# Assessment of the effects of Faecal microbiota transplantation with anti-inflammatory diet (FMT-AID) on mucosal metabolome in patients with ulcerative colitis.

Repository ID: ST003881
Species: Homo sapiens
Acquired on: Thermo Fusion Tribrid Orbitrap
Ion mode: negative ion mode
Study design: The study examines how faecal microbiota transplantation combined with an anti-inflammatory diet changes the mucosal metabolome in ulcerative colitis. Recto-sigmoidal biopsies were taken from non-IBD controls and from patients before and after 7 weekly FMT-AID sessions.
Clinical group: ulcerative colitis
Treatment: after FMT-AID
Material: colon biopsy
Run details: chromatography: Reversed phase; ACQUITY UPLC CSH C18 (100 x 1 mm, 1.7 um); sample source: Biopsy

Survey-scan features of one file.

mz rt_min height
280.826 4.16 2.6e4
174.926 4.16 2.3e4
259.816 4.16 2.2e4
189.931 4.16 1.8e4
238.913 4.16 1.5e4
329.839 4.16 1.4e4
105.019 4.16 1.4e4
275.906 4.16 1.4e4
102.933 4.16 1.2e4
219.931 4.16 1.2e4
492.123 4.19 1.8e5
358.136 4.19 1.5e5
369.131 4.19 1.1e5
467.100 4.19 8.5e4
487.085 4.19 6.6e4
189.067 4.19 5.3e4
369.590 4.19 4.3e4
740.188 4.19 3.7e4
453.076 4.19 3.6e4
391.016 4.19 3.3e4
226.966 4.19 3.0e4
437.010 4.19 2.8e4
325.862 4.19 2.7e4
412.257 4.19 2.3e4
177.903 4.19 2.1e4
174.041 4.19 1.7e4
148.939 4.19 1.6e4
404.999 4.19 1.5e4
158.909 4.19 1.4e4
347.028 4.19 1.2e4
115.923 4.19 1.2e4
240.871 4.19 1.2e4
177.040 4.19 1.1e4
190.928 4.21 2.5e5
173.926 4.21 2.1e5
129.936 4.21 1.8e5
132.923 4.21 1.7e5
346.056 4.21 1.7e5
369.022 4.21 1.5e5
225.897 4.21 1.5e5
